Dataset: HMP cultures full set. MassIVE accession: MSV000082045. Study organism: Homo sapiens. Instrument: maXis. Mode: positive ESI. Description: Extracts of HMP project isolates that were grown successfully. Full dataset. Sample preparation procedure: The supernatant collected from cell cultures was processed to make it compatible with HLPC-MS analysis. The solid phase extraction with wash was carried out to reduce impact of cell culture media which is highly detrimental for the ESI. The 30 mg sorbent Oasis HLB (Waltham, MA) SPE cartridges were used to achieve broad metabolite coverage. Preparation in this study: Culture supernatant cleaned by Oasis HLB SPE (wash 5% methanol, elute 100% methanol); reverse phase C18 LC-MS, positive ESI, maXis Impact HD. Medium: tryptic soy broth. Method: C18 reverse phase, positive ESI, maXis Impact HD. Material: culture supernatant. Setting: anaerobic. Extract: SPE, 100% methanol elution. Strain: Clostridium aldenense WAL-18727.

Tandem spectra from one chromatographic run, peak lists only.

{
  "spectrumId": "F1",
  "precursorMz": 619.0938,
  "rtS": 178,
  "x": [116.0414, 117.0449, 120.0521, 213.0708, 214.0024, 215.0872, 217.0823, 229.1004, 232.0074, 233.0087, 245.0689, 259.9956, 263.0751, 329.0365, 357.0247, 358.0285, 359.0229, 360.1063, 476.0711, 477.0786, 504.0600, 505.0572],
  "I": [23, 3, 5, 6, 3, 2, 5, 4, 14, 2, 8, 5, 2, 10, 100, 19, 5, 7, 6, 3, 14, 5]
}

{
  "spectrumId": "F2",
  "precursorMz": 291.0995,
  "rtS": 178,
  "x": [86.0742, 110.0456, 119.0402, 120.0548, 121.0402, 127.1009, 128.0199, 129.9989, 132.0498, 134.0662, 135.0591, 149.0991, 176.0259, 177.8900, 178.0428, 178.9898, 179.0467, 182.0538, 185.0369, 225.0093, 247.0291, 291.1006],
  "I": [25, 13, 11, 11, 9, 8, 9, 10, 43, 12, 12, 9, 8, 12, 100, 10, 18, 11, 8, 10, 9, 21]
}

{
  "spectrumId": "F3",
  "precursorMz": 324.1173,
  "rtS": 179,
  "x": [109.0526, 120.0523, 121.0513, 123.0613, 136.0424, 137.0395, 138.0430, 150.0430, 151.0518, 151.0876, 152.0600, 152.0906, 167.0779, 178.0318, 179.0767, 180.0784, 181.0969, 193.0536, 207.0657, 240.0788, 278.1205, 324.1180],
  "I": [1, 2, 3, 3, 1, 12, 4, 8, 4, 18, 3, 1, 3, 4, 29, 3, 2, 1, 22, 1, 1, 100]
}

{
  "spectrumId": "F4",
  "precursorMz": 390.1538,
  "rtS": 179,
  "x": [86.0766, 105.0470, 115.0290, 116.0435, 117.0331, 120.0548, 130.0367, 131.0393, 132.0512, 133.0543, 159.0679, 174.0890, 188.1020, 189.1050, 231.0992, 245.1119, 273.1005, 274.1039, 277.0949, 278.0976, 291.1085, 390.1538],
  "I": [8, 5, 7, 8, 5, 19, 11, 5, 46, 5, 5, 8, 100, 13, 6, 18, 40, 6, 95, 11, 5, 69]
}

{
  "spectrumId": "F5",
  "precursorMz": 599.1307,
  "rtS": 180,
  "x": [116.0461, 120.0551, 164.0359, 165.0331, 212.0303, 213.0325, 213.0792, 214.0329, 228.0546, 244.0448, 247.0674, 331.0799, 332.0830, 343.0910, 359.0677, 360.0714, 372.0887, 387.0572, 388.0599, 484.0893, 485.0926, 599.1292],
  "I": [8, 5, 10, 4, 100, 12, 15, 5, 10, 4, 3, 26, 5, 3, 83, 20, 7, 37, 7, 16, 5, 22]
}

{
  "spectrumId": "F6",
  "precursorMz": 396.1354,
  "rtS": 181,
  "x": [116.0466, 138.0292, 140.0432, 154.0921, 182.0823, 194.0802, 195.0862, 195.1091, 219.0683, 223.1008, 224.1051, 236.0944, 251.0905, 252.0956, 264.0808, 269.0966, 279.0800, 280.0833, 350.1392, 351.1402, 378.1287, 396.1365],
  "I": [3, 2, 7, 17, 4, 15, 2, 5, 3, 100, 10, 5, 32, 4, 2, 14, 61, 9, 18, 3, 5, 29]
}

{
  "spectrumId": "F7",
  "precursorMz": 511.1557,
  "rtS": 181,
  "x": [116.0473, 130.0394, 131.0427, 136.0483, 158.0293, 160.0812, 183.1140, 202.0826, 227.0736, 228.0770, 229.1099, 230.0715, 255.0633, 256.0671, 283.0521, 284.0547, 365.1117, 380.0869, 381.0865, 393.1070],
  "I": [6, 51, 6, 2, 4, 4, 2, 7, 78, 10, 14, 4, 100, 17, 44, 7, 2, 8, 2, 2]
}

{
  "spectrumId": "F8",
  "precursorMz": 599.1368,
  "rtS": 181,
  "x": [86.0795, 116.0471, 120.0573, 164.0379, 181.0603, 183.1110, 212.0329, 213.0345, 213.0814, 214.0286, 228.0591, 229.1129, 247.0698, 331.0826, 359.0721, 360.0745, 360.1204, 372.0935, 387.0598, 388.0625, 484.0938, 599.1351],
  "I": [9, 20, 12, 8, 8, 7, 100, 12, 43, 6, 9, 6, 9, 15, 76, 17, 7, 18, 29, 6, 15, 22]
}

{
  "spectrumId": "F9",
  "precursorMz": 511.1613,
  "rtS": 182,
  "x": [86.0802, 116.0492, 130.0394, 136.0484, 158.0320, 160.0837, 183.1155, 202.0854, 203.0894, 227.0750, 228.0775, 229.1125, 230.0735, 231.0793, 255.0667, 256.0690, 283.0546, 284.0601, 365.1194, 380.0912, 393.1155, 508.1530],
  "I": [7, 23, 30, 19, 5, 17, 8, 52, 6, 72, 14, 24, 22, 7, 100, 20, 40, 8, 13, 9, 6, 5]
}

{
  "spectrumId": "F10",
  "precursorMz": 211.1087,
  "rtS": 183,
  "x": [86.0814, 87.0776, 98.0396, 114.0730, 115.0711, 123.0631, 125.9626, 136.0740, 138.1041, 154.0453, 169.0464, 174.0629, 179.0335, 181.0314, 182.0856, 183.1172, 193.0869, 194.0770, 202.9943, 206.0360, 209.1262, 211.1082],
  "I": [12, 2, 4, 5, 1, 2, 1, 2, 5, 1, 2, 2, 2, 2, 2, 5, 1, 2, 2, 2, 1, 100]
}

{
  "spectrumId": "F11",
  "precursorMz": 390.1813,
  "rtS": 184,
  "x": [86.0830, 105.0534, 116.0524, 117.0425, 118.0477, 120.0629, 130.0453, 131.0527, 132.0609, 133.0634, 159.0802, 188.1156, 189.1192, 231.1159, 245.1289, 246.1311, 273.1194, 274.1209, 277.1135, 278.1169, 291.1300, 390.1810],
  "I": [6, 4, 4, 3, 2, 13, 7, 4, 27, 3, 3, 79, 11, 5, 26, 4, 39, 7, 100, 14, 2, 59]
}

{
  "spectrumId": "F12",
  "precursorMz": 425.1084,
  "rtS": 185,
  "x": [91.0393, 116.0530, 117.0524, 119.0299, 120.0629, 132.0599, 136.0555, 156.0574, 174.0502, 223.0736, 241.0826, 254.0810, 255.1124, 256.1112, 259.1072, 266.0927, 282.0697, 408.1256, 423.1716],
  "I": [10, 100, 3, 3, 3, 3, 22, 2, 2, 4, 4, 2, 4, 2, 2, 2, 18, 2, 3]
}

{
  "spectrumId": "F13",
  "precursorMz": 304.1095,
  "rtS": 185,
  "x": [130.0471, 145.0480, 146.0393, 146.0749, 156.0593, 157.0444, 158.0932, 171.0412, 172.0434, 186.0651, 188.1155, 192.0746, 214.0767, 230.0467, 231.0534, 234.1132, 246.0838, 258.1094, 260.1093, 286.1006, 302.1147, 304.1077],
  "I": [12, 9, 9, 9, 10, 9, 20, 28, 11, 12, 18, 16, 11, 100, 11, 24, 11, 33, 29, 50, 13, 45]
}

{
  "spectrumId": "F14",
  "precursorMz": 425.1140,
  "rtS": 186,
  "x": [86.0863, 116.0542, 130.0456, 136.0568, 137.0581, 138.0718, 154.0451, 165.0767, 183.0545, 184.0543, 184.1103, 186.0607, 195.0865, 213.1024, 223.0791, 241.0830, 255.1159, 256.1233, 282.0758, 311.0973, 346.1317, 423.1457],
  "I": [10, 100, 8, 33, 10, 11, 8, 8, 8, 22, 10, 8, 42, 20, 16, 57, 55, 10, 13, 26, 8, 14]
}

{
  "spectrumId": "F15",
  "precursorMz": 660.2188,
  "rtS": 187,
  "x": [116.0567, 120.0651, 213.0966, 246.0932, 285.0889, 344.1386, 370.1252, 380.1098, 382.1234, 415.1433, 416.1279, 417.1260, 418.1345, 479.1302, 517.1794, 518.1804, 521.1723, 546.1641, 563.1790, 564.1834, 632.2284, 660.2180],
  "I": [4, 2, 4, 2, 2, 2, 3, 2, 2, 3, 10, 2, 2, 3, 9, 4, 4, 2, 17, 3, 2, 100]
}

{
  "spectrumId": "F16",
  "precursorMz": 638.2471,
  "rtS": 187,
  "x": [116.0578, 152.0531, 154.1059, 180.0814, 181.0835, 182.0954, 195.1267, 223.1189, 224.1222, 251.1105, 252.1144, 279.1028, 280.1064, 360.1492, 376.1443, 377.1470, 495.2048, 496.2078, 523.1966, 524.1982, 525.2021, 638.2473],
  "I": [7, 16, 17, 50, 5, 7, 15, 100, 14, 87, 12, 96, 18, 4, 91, 18, 39, 13, 80, 25, 4, 32]
}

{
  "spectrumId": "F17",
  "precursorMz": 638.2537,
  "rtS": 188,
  "x": [116.0585, 152.0552, 154.1050, 180.0836, 181.0878, 182.0996, 195.1284, 213.1011, 223.1216, 224.1247, 251.1139, 252.1160, 279.1044, 280.1084, 360.1613, 376.1496, 377.1505, 495.2087, 496.2159, 523.2039, 524.2059, 638.2567],
  "I": [10, 16, 17, 52, 12, 9, 17, 4, 100, 12, 62, 9, 50, 8, 3, 45, 11, 22, 10, 37, 13, 14]
}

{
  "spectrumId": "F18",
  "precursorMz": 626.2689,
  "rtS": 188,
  "x": [116.0584, 160.0335, 174.0767, 178.0430, 180.0835, 183.1306, 188.0266, 194.0982, 197.1067, 206.0341, 211.1227, 265.1643, 273.1069, 274.1098, 293.1572, 301.0992, 312.1602, 326.1742, 327.1782, 398.1420, 399.1462, 511.2166],
  "I": [18, 43, 13, 35, 24, 41, 43, 13, 9, 28, 48, 20, 100, 14, 17, 46, 14, 67, 12, 55, 12, 15]
}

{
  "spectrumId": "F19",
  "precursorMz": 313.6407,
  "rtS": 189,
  "x": [86.0879, 116.0592, 132.0429, 133.0279, 147.1037, 155.0931, 160.0358, 161.0367, 178.0452, 179.0493, 183.1336, 188.0281, 206.0374, 217.0510, 231.0628, 273.1099, 274.1105, 277.1913, 278.1979, 295.2023, 301.1022, 302.1054],
  "I": [24, 74, 6, 5, 5, 8, 60, 4, 54, 6, 6, 31, 40, 6, 4, 100, 12, 14, 5, 5, 61, 7]
}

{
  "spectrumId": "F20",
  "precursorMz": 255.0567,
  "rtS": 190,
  "x": [127.0453, 128.0382, 130.0579, 146.0490, 153.0461, 154.0541, 155.0494, 167.0481, 180.0542, 181.0622, 182.0431, 182.0664, 209.0541, 210.0607, 227.0639, 228.0612, 230.0765, 237.0477, 238.0499, 255.0562],
  "I": [2, 4, 3, 2, 1, 19, 5, 1, 2, 42, 6, 4, 37, 5, 60, 7, 2, 57, 10, 100]
}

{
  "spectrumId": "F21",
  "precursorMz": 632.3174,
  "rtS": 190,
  "x": [116.0619, 152.0955, 180.0882, 181.0892, 182.1033, 194.1025, 196.1539, 209.1132, 237.1771, 265.1699, 266.1747, 293.1634, 294.1631, 321.1552, 322.1585, 418.2018, 419.2028, 489.2687, 490.2711, 517.2618, 518.2649, 632.3181],
  "I": [4, 4, 76, 7, 24, 24, 12, 4, 19, 76, 11, 100, 14, 37, 6, 42, 11, 14, 4, 68, 20, 14]
}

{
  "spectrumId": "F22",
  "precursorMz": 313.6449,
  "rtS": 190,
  "x": [86.0892, 99.0712, 109.0929, 116.0610, 117.0679, 154.1450, 155.0946, 160.0371, 161.0408, 178.0478, 179.0500, 183.1341, 188.0314, 195.1249, 200.1469, 206.0395, 207.0412, 273.1136, 274.1154, 277.1964, 301.1063, 302.1101],
  "I": [12, 7, 5, 59, 10, 5, 5, 34, 9, 50, 9, 9, 45, 10, 10, 27, 5, 100, 13, 18, 54, 7]
}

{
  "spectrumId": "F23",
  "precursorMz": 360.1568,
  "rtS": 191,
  "x": [103.0316, 155.0627, 156.0691, 167.0617, 168.0697, 169.0759, 170.0842, 180.0693, 181.0759, 214.0717, 254.1343, 258.1324, 270.1321, 271.1348, 282.1308, 296.1456, 300.1398, 301.1421, 314.1565, 324.1379, 342.1470, 360.1567],
  "I": [27, 15, 18, 8, 21, 9, 8, 8, 7, 10, 8, 24, 68, 9, 48, 15, 75, 12, 15, 14, 15, 100]
}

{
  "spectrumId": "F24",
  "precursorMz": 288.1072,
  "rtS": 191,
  "x": [82.0583, 85.0561, 86.0872, 110.0161, 110.0486, 117.0633, 128.0623, 134.0432, 138.0461, 140.0777, 152.0596, 152.1010, 156.0555, 176.0919, 184.0426, 194.1047, 195.1082, 222.0983, 240.1072, 241.1112, 242.1053, 243.1051],
  "I": [6, 6, 4, 3, 3, 3, 4, 4, 14, 3, 6, 3, 3, 6, 5, 100, 18, 11, 60, 9, 24, 8]
}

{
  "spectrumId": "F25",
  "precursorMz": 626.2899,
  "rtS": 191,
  "x": [86.0900, 116.0628, 160.0399, 178.0482, 180.0899, 183.1369, 188.0348, 206.0426, 211.1300, 212.1342, 229.1432, 265.1720, 273.1164, 274.1192, 301.1096, 302.1138, 326.1861, 327.1887, 360.1677, 398.1567, 399.1589, 511.2307],
  "I": [12, 34, 40, 36, 12, 59, 36, 26, 80, 11, 10, 18, 100, 20, 60, 12, 99, 23, 9, 81, 17, 25]
}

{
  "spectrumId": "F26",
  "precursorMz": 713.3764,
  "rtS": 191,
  "x": [120.0715, 126.0470, 167.1058, 195.1013, 213.1111, 217.1200, 218.1203, 241.1380, 245.1100, 263.1181, 279.1522, 338.1826, 342.1595, 353.2014, 360.1670, 376.2009, 377.1995, 473.2451, 474.2491, 475.2516, 572.3055, 713.3759],
  "I": [16, 5, 3, 4, 3, 16, 3, 5, 8, 4, 9, 4, 5, 4, 5, 10, 3, 100, 26, 5, 13, 3]
}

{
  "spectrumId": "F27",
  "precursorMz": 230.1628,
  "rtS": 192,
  "x": [86.0912, 87.0953, 99.0747, 132.0943, 133.0964, 181.0892, 184.1591, 212.1555, 230.1629],
  "I": [63, 3, 19, 100, 6, 3, 6, 3, 5]
}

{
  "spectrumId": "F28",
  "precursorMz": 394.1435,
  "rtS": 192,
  "x": [91.0484, 103.0338, 143.0662, 154.0565, 155.0623, 156.0704, 167.0653, 168.0702, 180.0710, 196.0700, 197.0714, 258.1134, 260.1279, 292.1177, 304.1179, 316.1150, 330.1328, 334.1259, 335.1303, 348.1403, 358.1250, 394.1428],
  "I": [21, 14, 14, 16, 29, 38, 24, 36, 22, 14, 15, 21, 17, 31, 96, 39, 27, 100, 27, 25, 27, 73]
}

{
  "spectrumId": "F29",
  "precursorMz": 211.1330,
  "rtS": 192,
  "x": [86.0908, 94.0548, 98.0558, 114.0866, 124.0530, 130.0580, 138.0826, 138.1182, 140.0426, 146.9802, 154.0648, 155.0221, 155.0719, 155.1453, 161.9884, 166.1164, 168.0911, 181.0667, 183.1407, 188.0535, 193.1217, 211.1332],
  "I": [29, 3, 2, 3, 2, 2, 2, 6, 2, 2, 12, 4, 3, 3, 3, 3, 1, 3, 10, 2, 3, 100]
}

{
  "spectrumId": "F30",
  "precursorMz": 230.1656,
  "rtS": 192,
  "x": [86.0922, 87.0946, 99.0762, 100.0781, 125.0618, 132.0967, 133.1011, 181.0898, 184.1621, 212.1560, 230.1675],
  "I": [91, 4, 20, 3, 2, 100, 7, 9, 12, 3, 6]
}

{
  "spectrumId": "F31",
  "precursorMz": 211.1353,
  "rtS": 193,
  "x": [86.0920, 87.0856, 98.0571, 114.0686, 114.0857, 126.9944, 138.0876, 138.1228, 153.0587, 154.0653, 157.0667, 158.0443, 164.0970, 167.1533, 169.1156, 170.0504, 178.9801, 183.1410, 184.1457, 189.0555, 194.0015, 211.1348],
  "I": [10, 4, 8, 2, 3, 1, 3, 3, 2, 10, 2, 3, 3, 3, 2, 3, 3, 12, 5, 2, 3, 100]
}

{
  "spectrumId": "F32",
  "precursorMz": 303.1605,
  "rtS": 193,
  "x": [99.0787, 115.0500, 116.0679, 117.0537, 118.0579, 130.0599, 132.0735, 142.0624, 144.0734, 146.0544, 147.0591, 159.0867, 160.0905, 170.0572, 187.0811, 188.0652, 189.0690, 205.0903, 206.0959, 257.1566, 261.1145, 303.1612],
  "I": [4, 8, 3, 4, 10, 15, 6, 12, 12, 20, 6, 54, 5, 9, 4, 100, 8, 54, 4, 11, 3, 6]
}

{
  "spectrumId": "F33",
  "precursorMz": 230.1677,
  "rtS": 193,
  "x": [86.0947, 91.0530, 93.0662, 99.0799, 111.0743, 125.0674, 129.0655, 130.0604, 132.0988, 133.0982, 136.0872, 151.0602, 157.0573, 167.1322, 181.0658, 181.0892, 182.0909, 184.0820, 184.1507, 191.0206, 196.0940],
  "I": [100, 5, 8, 35, 9, 24, 9, 11, 63, 11, 15, 9, 10, 7, 6, 86, 10, 8, 9, 13, 11]
}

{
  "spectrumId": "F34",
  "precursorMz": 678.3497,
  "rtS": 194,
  "x": [86.0927, 116.0661, 124.0719, 166.1196, 194.1117, 195.1157, 210.0695, 215.1324, 216.1333, 277.1471, 295.1574, 296.1599, 323.1505, 324.1533, 351.1443, 352.1493, 436.2313, 464.2241, 465.2277, 466.2289, 563.2899, 564.2916],
  "I": [13, 12, 6, 3, 100, 14, 3, 30, 3, 3, 18, 4, 51, 8, 11, 3, 11, 68, 18, 3, 27, 8]
}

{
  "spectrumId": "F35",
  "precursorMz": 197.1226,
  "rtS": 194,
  "x": [81.0255, 95.0838, 98.0559, 111.0396, 123.0922, 124.0385, 124.1055, 137.0238, 141.1323, 152.0968, 153.0422, 153.0680, 154.0714, 156.9579, 163.1143, 169.1309, 174.9650, 180.1375, 197.1230],
  "I": [4, 3, 12, 3, 3, 2, 6, 3, 2, 5, 3, 4, 19, 3, 4, 15, 5, 3, 100]
}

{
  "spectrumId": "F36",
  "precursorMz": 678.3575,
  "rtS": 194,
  "x": [86.0943, 116.0685, 124.0723, 194.1138, 195.1172, 210.0706, 215.1351, 216.1368, 239.1329, 277.1499, 295.1601, 323.1541, 324.1568, 351.1481, 352.1524, 436.2375, 437.2407, 464.2306, 465.2335, 466.2375, 563.2973, 564.2984],
  "I": [18, 11, 3, 71, 8, 3, 35, 3, 2, 3, 18, 45, 7, 17, 4, 19, 4, 100, 23, 4, 42, 14]
}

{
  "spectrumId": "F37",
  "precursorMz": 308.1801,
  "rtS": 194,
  "x": [91.0486, 109.0956, 118.0610, 119.0459, 123.0409, 127.1093, 136.0725, 137.0782, 147.0406, 163.0773, 165.0509, 166.0532, 182.0768, 183.0829],
  "I": [3, 2, 3, 10, 20, 6, 76, 6, 5, 2, 40, 3, 100, 5]
}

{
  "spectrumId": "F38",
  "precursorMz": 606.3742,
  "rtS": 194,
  "x": [116.0688, 136.1087, 154.1192, 155.1227, 169.1295, 182.1151, 197.1265, 213.1199, 215.1378, 267.2020, 279.1250, 295.1959, 296.1974, 312.1871, 313.1888, 344.1772, 392.2473, 425.2683, 463.3212, 491.3116, 492.3127, 606.3729],
  "I": [15, 5, 100, 8, 23, 34, 24, 9, 4, 14, 7, 58, 11, 55, 9, 5, 5, 4, 9, 49, 14, 12]
}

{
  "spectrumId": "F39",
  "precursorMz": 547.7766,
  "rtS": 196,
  "x": [116.0691, 120.0791, 154.1203, 155.0767, 180.0994, 182.1167, 209.1256, 216.1007, 282.1172, 286.1389, 287.1428, 287.1777, 315.1699, 316.1763, 337.2204, 343.1635, 344.1679, 365.2155, 371.1595, 468.2080, 545.2949, 545.7806],
  "I": [65, 5, 7, 5, 14, 6, 6, 4, 4, 100, 14, 4, 16, 4, 15, 31, 7, 12, 4, 7, 11, 7]
}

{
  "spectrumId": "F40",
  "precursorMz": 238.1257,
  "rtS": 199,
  "x": [94.0663, 111.1185, 124.0878, 142.0049, 165.1393, 165.9994, 176.1269, 177.0589, 177.1044, 178.0664, 182.1199, 185.0254, 190.0650, 190.0850, 194.1166, 201.1173, 204.0853, 206.0701, 208.0999, 216.8375, 223.1032, 238.1245],
  "I": [6, 6, 6, 6, 4, 6, 4, 5, 4, 12, 5, 5, 5, 5, 5, 5, 8, 5, 5, 6, 6, 100]
}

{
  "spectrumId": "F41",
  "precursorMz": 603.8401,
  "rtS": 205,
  "x": [86.0947, 116.0700, 120.0798, 154.1209, 167.1133, 182.1214, 183.1102, 197.1267, 199.1089, 217.1313, 227.1021, 230.1143, 247.1272, 253.1868, 255.1165, 281.1857, 342.1796, 344.1867, 368.2249, 455.2617, 583.2056, 583.3206],
  "I": [79, 46, 40, 51, 22, 22, 20, 23, 42, 31, 32, 25, 35, 19, 20, 46, 67, 100, 26, 52, 25, 96]
}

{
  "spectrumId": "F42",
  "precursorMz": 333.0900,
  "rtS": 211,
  "x": [86.0986, 105.0343, 105.0690, 112.1082, 116.0727, 118.0668, 144.0740, 161.0813, 182.0764, 203.0142, 221.1391, 234.0228, 234.1238, 235.1538, 245.0604, 280.2238, 286.1327, 287.0880, 288.0854, 311.8234, 328.1937, 331.1996],
  "I": [17, 32, 15, 14, 11, 18, 15, 11, 16, 15, 11, 25, 16, 14, 14, 11, 11, 100, 11, 13, 13, 13]
}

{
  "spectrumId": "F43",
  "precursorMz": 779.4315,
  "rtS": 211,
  "x": [180.1011, 181.1028, 182.1178, 182.1533, 183.1214, 209.1259, 223.1815, 251.1766, 252.1796, 279.1699, 280.1708, 307.1662, 308.1653, 344.1683, 404.2148, 405.2201, 455.2651, 473.2722, 474.2761, 501.2753, 648.3209, 779.4299],
  "I": [53, 4, 27, 7, 4, 3, 14, 46, 7, 100, 17, 35, 3, 3, 30, 6, 7, 9, 4, 4, 4, 29]
}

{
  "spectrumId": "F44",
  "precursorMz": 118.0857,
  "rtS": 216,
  "x": [96.9967, 118.0858],
  "I": [10, 100]
}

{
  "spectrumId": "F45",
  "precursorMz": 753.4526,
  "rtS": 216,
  "x": [120.0816, 154.1230, 155.1257, 182.1160, 217.1349, 245.1281, 253.1892, 279.1672, 281.1850, 282.1854, 342.1806, 360.1960, 376.2214, 473.2753, 474.2804, 475.2762, 753.4541],
  "I": [5, 21, 3, 6, 6, 7, 4, 6, 9, 2, 2, 2, 6, 100, 25, 4, 27]
}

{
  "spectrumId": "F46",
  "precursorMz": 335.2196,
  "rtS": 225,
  "x": [116.9917, 121.0647, 132.0902, 132.9603, 136.0066, 136.0673, 169.0851, 184.0697, 220.1358, 234.1673, 236.0645, 251.0401, 266.9981, 278.1099, 291.1308, 293.8744, 294.1238, 313.0996, 314.1621, 320.0824, 333.2072, 335.2206],
  "I": [10, 11, 13, 11, 10, 16, 11, 11, 18, 11, 13, 10, 10, 13, 11, 10, 11, 17, 10, 10, 12, 100]
}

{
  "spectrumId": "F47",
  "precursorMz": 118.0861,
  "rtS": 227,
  "x": [76.9257, 118.0862],
  "I": [12, 100]
}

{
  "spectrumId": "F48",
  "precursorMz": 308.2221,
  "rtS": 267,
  "x": [81.0688, 97.1023, 110.0739, 111.0379, 117.9969, 151.1418, 154.0751, 170.0289, 179.0737, 195.1343, 197.1353, 204.0682, 211.1428, 226.1027, 228.0276, 241.1455, 246.1354, 247.1494, 261.0631, 278.2305, 283.9124, 308.2244],
  "I": [7, 7, 13, 9, 8, 10, 10, 12, 12, 7, 11, 10, 6, 11, 7, 12, 12, 8, 10, 7, 7, 100]
}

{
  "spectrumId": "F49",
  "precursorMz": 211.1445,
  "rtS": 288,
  "x": [86.0958, 87.0965, 98.0576, 99.0627, 99.9867, 100.0582, 110.0610, 115.0991, 128.9866, 129.9386, 137.0708, 138.1267, 153.0689, 170.9640, 172.1245, 175.0883, 183.1511, 185.1625, 194.1035, 196.1221, 209.2197, 211.1454],
  "I": [16, 3, 5, 2, 1, 1, 2, 1, 3, 1, 2, 5, 1, 1, 2, 2, 2, 1, 1, 1, 2, 100]
}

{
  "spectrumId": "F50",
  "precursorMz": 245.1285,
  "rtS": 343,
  "x": [100.9738, 115.0774, 120.0789, 133.0768, 146.9790, 153.0642, 154.0723, 161.9942, 165.1121, 172.0777, 181.0975, 186.9933, 194.1337, 198.0428, 198.1327, 204.0827, 209.0123, 213.0658, 217.1257, 221.1508, 226.2175, 245.1301],
  "I": [11, 9, 56, 13, 16, 25, 15, 16, 16, 13, 10, 10, 23, 11, 10, 9, 18, 14, 18, 15, 11, 100]
}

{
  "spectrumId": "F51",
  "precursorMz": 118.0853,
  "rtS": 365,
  "x": [93.9485, 118.0851],
  "I": [7, 100]
}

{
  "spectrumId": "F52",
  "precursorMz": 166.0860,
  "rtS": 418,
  "x": [83.0595, 107.0564, 114.9394, 120.0788, 126.1055, 128.9630, 148.0806, 166.0880],
  "I": [17, 12, 6, 100, 8, 5, 9, 52]
}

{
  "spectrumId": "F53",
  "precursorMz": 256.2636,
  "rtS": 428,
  "x": [79.0533, 81.0694, 83.0867, 85.0979, 115.9621, 118.9631, 137.0544, 142.9924, 192.8733, 215.8871, 233.8947, 235.8994, 238.2518, 256.2600],
  "I": [7, 5, 6, 8, 8, 4, 5, 4, 13, 5, 13, 6, 8, 100]
}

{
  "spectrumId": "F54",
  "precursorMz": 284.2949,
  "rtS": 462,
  "x": [95.0839, 97.0996, 125.0608, 180.1731, 187.1038, 190.8757, 210.8821, 220.8617, 222.8690, 233.8912, 240.2709, 242.8961, 243.8864, 262.8955, 263.8922, 265.2425, 266.2880, 267.1518, 279.9126, 284.2981],
  "I": [6, 11, 6, 8, 9, 7, 10, 5, 8, 6, 5, 5, 14, 10, 5, 5, 8, 7, 8, 100]
}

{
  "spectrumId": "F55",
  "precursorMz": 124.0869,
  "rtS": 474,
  "x": [123.0525, 123.0927, 124.0389, 124.0873],
  "I": [1, 14, 2, 100]
}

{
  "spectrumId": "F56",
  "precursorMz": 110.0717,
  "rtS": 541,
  "x": [78.9996, 88.0058, 97.0093, 110.0733],
  "I": [49, 49, 28, 100]
}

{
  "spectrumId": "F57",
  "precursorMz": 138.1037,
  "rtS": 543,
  "x": [79.0210, 110.0564, 138.1019],
  "I": [38, 13, 100]
}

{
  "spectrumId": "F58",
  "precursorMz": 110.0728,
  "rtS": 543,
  "x": [78.9993, 79.9967, 88.0050, 93.0053, 97.0094, 97.9681, 97.9981, 100.0136, 110.0736],
  "I": [15, 4, 43, 9, 6, 3, 7, 9, 100]
}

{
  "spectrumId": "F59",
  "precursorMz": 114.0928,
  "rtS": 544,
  "x": [108.0137, 114.0938],
  "I": [8, 100]
}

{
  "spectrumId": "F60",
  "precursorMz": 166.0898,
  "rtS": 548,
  "x": [93.0712, 103.0532, 120.0822, 121.0867, 124.0887, 125.0842, 131.0506, 133.0958, 139.1385, 148.0862, 149.0609, 166.0915],
  "I": [4, 9, 100, 6, 12, 7, 6, 3, 3, 3, 4, 33]
}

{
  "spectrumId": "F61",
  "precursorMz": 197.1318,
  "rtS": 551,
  "x": [98.0618, 114.0923, 124.1190, 126.0767, 137.1295, 142.1430, 152.1096, 155.1134, 156.1710, 181.0197, 181.0439, 197.1303],
  "I": [10, 8, 16, 10, 10, 7, 11, 12, 9, 4, 11, 100]
}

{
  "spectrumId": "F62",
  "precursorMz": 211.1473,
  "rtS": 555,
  "x": [86.0986, 98.0618, 99.0696, 109.0749, 114.1004, 125.0950, 127.0865, 139.9528, 140.1461, 151.0992, 153.0966, 153.1549, 155.0845, 155.1591, 183.1561, 193.0793, 195.1235, 211.1460],
  "I": [11, 6, 3, 3, 2, 2, 2, 2, 3, 2, 2, 3, 3, 3, 11, 4, 4, 100]
}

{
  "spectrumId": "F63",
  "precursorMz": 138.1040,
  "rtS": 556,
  "x": [79.0086, 79.0226, 83.0499, 95.0956, 96.0891, 105.0440, 109.0776, 121.0804, 122.0850, 123.0929, 138.1020],
  "I": [8, 28, 14, 14, 15, 16, 12, 24, 10, 11, 100]
}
